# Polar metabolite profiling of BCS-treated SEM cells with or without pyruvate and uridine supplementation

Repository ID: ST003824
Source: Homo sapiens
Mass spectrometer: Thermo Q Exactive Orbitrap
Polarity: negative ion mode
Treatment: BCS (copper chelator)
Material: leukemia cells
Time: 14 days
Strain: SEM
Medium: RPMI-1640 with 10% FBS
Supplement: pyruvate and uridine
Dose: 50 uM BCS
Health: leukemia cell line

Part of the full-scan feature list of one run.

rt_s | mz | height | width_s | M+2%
552 | 386.113 | 7.1e4 | 31 | -
552 | 452.981 | 7.1e4 | 18 | -
552 | 391.069 | 5.9e4 | 4 | -
552 | 393.013 | 8.6e5 | 28 | -
552 | 364.991 | 6.6e5 | 4 | -
552 | 277.943 | 4.8e5 | 4 | -
552 | 333.068 | 3.3e5 | 4 | -
553 | 306.985 | 1.1e6 | 4 | -
553 | 257.981 | 6.7e5 | 4 | -
553 | 570.999 | 5.1e5 | 4 | -
553 | 260.992 | 1.0e5 | 4 | -
554 | 142.999 | 1.2e6 | 24 | -
554 | 389.013 | 9.6e5 | 24 | -
554 | 73.029 | 8.8e5 | 7 | -
554 | 130.023 | 6.5e5 | 7 | -
554 | 535.074 | 5.6e5 | 24 | -
554 | 372.031 | 3.2e5 | 4 | -
555 | 350.049 | 6.2e5 | 6 | -
555 | 272.089 | 5.8e5 | 15 | -
555 | 354.064 | 5.0e5 | 10 | -
555 | 409.009 | 3.2e5 | 4 | -
555 | 346.043 | 3.2e5 | 3 | -
556 | 662.103 | 1.9e5 | 10 | -
557 | 117.008 | 7.9e5 | 21 | -
557 | 540.052 | 4.1e5 | 4 | -
558 | 390.080 | 7.8e4 | 9 | -
559 | 351.093 | 1.7e5 | 7 | -
559 | 566.042 | 6.8e4 | 25 | -
560 | 128.007 | 4.4e5 | 12 | -
560 | 239.060 | 3.2e5 | 4 | -
561 | 549.057 | 8.1e5 | 18 | -
561 | 364.991 | 4.3e5 | 6 | -
562 | 563.986 | 7.5e4 | 12 | -
562 | 359.079 | 6.6e4 | 12 | -
562 | 587.026 | 5.8e4 | 13 | -
563 | 361.047 | 9.7e5 | 33 | -
563 | 131.046 | 8.1e5 | 9 | -
563 | 345.058 | 3.1e5 | 9 | -
563 | 571.054 | 3.1e5 | 16 | -
564 | 359.090 | 1.0e5 | 12 | -
564 | 358.996 | 1.0e5 | 18 | -
564 | 557.058 | 7.9e4 | 13 | -
564 | 534.079 | 6.3e4 | 7 | -
564 | 565.037 | 4.9e5 | 19 | -
564 | 226.018 | 2.6e5 | 20 | -
564 | 543.060 | 2.1e5 | 9 | -
566 | 212.002 | 7.4e5 | 10 | -
566 | 392.036 | 2.9e5 | 15 | -
566 | 233.030 | 2.8e5 | 4 | -
566 | 647.138 | 2.4e5 | 4 | -
566 | 550.060 | 1.9e5 | 28 | -
566 | 339.057 | 1.8e5 | 18 | -
566 | 254.005 | 1.8e5 | 4 | -
566 | 501.216 | 1.8e5 | 9 | -
566 | 529.084 | 1.6e5 | 13 | -
567 | 277.056 | 5.6e5 | 22 | -
567 | 152.989 | 9.0e5 | 55 | -
567 | 201.021 | 4.9e5 | 12 | -
567 | 157.087 | 3.6e5 | 176 | -
567 | 218.031 | 3.5e5 | 21 | -
567 | 319.048 | 1.8e5 | 4 | -
567 | 321.046 | 1.7e5 | 14 | -
567 | 515.231 | 1.4e5 | 4 | -
567 | 241.145 | 1.1e5 | 4 | -
567 | 419.009 | 1.0e5 | 34 | -
568 | 254.991 | 9.8e5 | 5 | -
568 | 573.031 | 8.0e5 | 8 | 6
568 | 408.059 | 2.4e5 | 12 | -
568 | 682.132 | 1.1e5 | 11 | -
569 | 368.055 | 1.2e6 | 20 | -
569 | 392.052 | 7.5e5 | 12 | -
569 | 396.998 | 6.3e5 | 9 | 3
569 | 390.036 | 5.5e5 | 15 | -
569 | 119.035 | 4.8e5 | 45 | -
569 | 190.036 | 4.1e5 | 22 | -
569 | 145.051 | 3.1e5 | 75 | -
569 | 167.005 | 2.9e5 | 37 | -
569 | 136.040 | 2.7e5 | 15 | -
569 | 137.024 | 2.5e5 | 9 | -
569 | 461.074 | 1.8e5 | 7 | -
569 | 277.144 | 1.8e5 | 94 | -
569 | 315.012 | 1.6e5 | 6 | -
569 | 353.009 | 1.5e5 | 5 | -
569 | 542.063 | 1.4e5 | 10 | -
569 | 220.147 | 1.3e5 | 4 | -
569 | 249.170 | 1.2e5 | 101 | -
569 | 381.026 | 1.2e5 | 10 | -
569 | 243.062 | 1.1e5 | 4 | -
569 | 262.018 | 1.1e5 | 6 | -
569 | 269.248 | 1.1e5 | 95 | -
569 | 349.058 | 1.0e5 | 5 | -
569 | 223.134 | 1.0e5 | 4 | -
569 | 339.959 | 9.9e4 | 10 | -
569 | 373.058 | 9.9e4 | 4 | -
569 | 243.160 | 9.1e4 | 4 | -
569 | 337.012 | 9.0e4 | 36 | -
569 | 269.139 | 8.6e4 | 4 | -
569 | 489.069 | 8.3e4 | 6 | -
569 | 552.072 | 7.0e4 | 6 | -
569 | 265.164 | 6.5e4 | 4 | -
569 | 278.060 | 6.4e4 | 7 | -
570 | 309.019 | 6.0e5 | 9 | -
570 | 261.073 | 9.4e4 | 9 | -
570 | 361.022 | 2.8e5 | 14 | -
570 | 257.981 | 2.4e5 | 8 | -
570 | 278.998 | 2.1e5 | 15 | -
570 | 127.999 | 2.1e5 | 15 | -
570 | 145.062 | 1.1e5 | 6 | -
570 | 595.011 | 1.1e5 | 9 | -
570 | 545.081 | 7.5e4 | 9 | -
570 | 372.038 | 7.5e4 | 15 | -
570 | 224.028 | 6.8e4 | 6 | -
570 | 407.064 | 6.4e4 | 9 | -
570 | 273.092 | 5.4e4 | 30 | -
572 | 80.965 | 6.2e5 | 481 | -
572 | 165.019 | 5.4e5 | 498 | -
572 | 170.009 | 5.3e5 | 15 | -
572 | 193.024 | 2.6e5 | 15 | -
572 | 166.054 | 2.3e5 | 170 | -
572 | 389.034 | 1.9e5 | 10 | -
572 | 327.033 | 1.7e5 | 10 | -
572 | 127.040 | 1.3e5 | 6 | -
572 | 126.020 | 1.1e5 | 24 | -
572 | 228.996 | 9.8e4 | 6 | -
572 | 345.043 | 9.4e4 | 6 | -
572 | 265.020 | 8.8e4 | 15 | -
572 | 589.026 | 8.4e4 | 6 | -
572 | 233.030 | 8.3e4 | 9 | -
572 | 94.030 | 7.6e4 | 6 | -
572 | 337.041 | 7.2e4 | 15 | -
572 | 278.002 | 6.8e4 | 12 | -
572 | 141.056 | 6.6e4 | 9 | -
572 | 221.082 | 6.6e4 | 6 | -
572 | 113.991 | 6.2e4 | 16 | -
572 | 247.046 | 5.5e4 | 19 | -
573 | 104.035 | 7.0e5 | 10 | -
573 | 197.995 | 1.3e5 | 16 | -
573 | 471.025 | 1.1e5 | 9 | -
573 | 137.036 | 1.0e5 | 33 | -
573 | 287.922 | 8.4e4 | 4 | -
573 | 423.039 | 8.0e4 | 4 | 110
573 | 167.037 | 7.6e4 | 7 | -
573 | 96.009 | 7.5e4 | 6 | -
573 | 291.160 | 6.9e4 | 32 | -
573 | 405.029 | 6.5e4 | 8 | -
573 | 372.971 | 6.3e4 | 9 | -
573 | 251.165 | 6.1e4 | 9 | -
573 | 537.023 | 5.8e4 | 4 | -
573 | 235.061 | 5.6e4 | 4 | -
574 | 347.043 | 1.1e5 | 14 | -
574 | 74.025 | 3.7e5 | 10 | -
574 | 305.051 | 3.6e5 | 19 | -
574 | 143.071 | 2.9e5 | 509 | -
574 | 409.008 | 1.5e5 | 16 | -
574 | 353.054 | 1.3e5 | 10 | -
574 | 390.997 | 8.3e4 | 10 | -
574 | 186.026 | 8.2e4 | 7 | -
574 | 173.045 | 7.6e4 | 33 | -
574 | 239.129 | 7.3e4 | 7 | -
574 | 356.976 | 7.0e4 | 7 | -
574 | 97.029 | 6.3e4 | 6 | -
574 | 211.034 | 6.2e4 | 10 | -
574 | 365.994 | 6.1e4 | 4 | -
574 | 276.072 | 6.0e4 | 10 | -
576 | 366.042 | 7.7e4 | 8 | -
576 | 344.060 | 3.8e5 | 9 | -
576 | 108.042 | 1.9e5 | 10 | -
576 | 187.098 | 1.9e5 | 95 | -
576 | 171.066 | 1.8e5 | 172 | -
576 | 377.042 | 1.7e5 | 12 | -
576 | 390.080 | 1.7e5 | 10 | -
576 | 185.112 | 1.5e5 | 172 | -
576 | 197.977 | 1.5e5 | 10 | -
576 | 166.014 | 1.3e5 | 21 | -
576 | 360.026 | 1.2e5 | 10 | -
576 | 98.967 | 1.2e5 | 42 | -
576 | 374.053 | 1.1e5 | 13 | -
576 | 409.098 | 9.5e4 | 9 | -
576 | 412.062 | 9.2e4 | 7 | -
576 | 453.015 | 8.9e4 | 12 | -
576 | 293.051 | 8.3e4 | 3 | -
576 | 223.134 | 7.5e4 | 9 | -
576 | 77.028 | 7.5e4 | 7 | -
576 | 133.014 | 7.2e4 | 7 | -
576 | 206.030 | 6.6e4 | 16 | -
576 | 166.022 | 6.6e4 | 9 | -
576 | 135.971 | 6.4e4 | 28 | -
576 | 507.079 | 6.0e4 | 6 | -
576 | 538.028 | 5.6e4 | 4 | -
577 | 535.026 | 1.7e5 | 24 | -
577 | 102.056 | 8.9e5 | 9 | -
577 | 168.028 | 5.2e5 | 10 | -
577 | 315.081 | 5.0e5 | 7 | -
577 | 256.236 | 3.8e5 | 515 | -
577 | 323.062 | 2.9e5 | 20 | -
577 | 407.027 | 2.0e5 | 10 | -
577 | 147.043 | 1.5e5 | 9 | -
577 | 153.092 | 9.3e4 | 18 | -
577 | 178.992 | 9.3e4 | 9 | -
577 | 232.082 | 7.9e4 | 6 | -
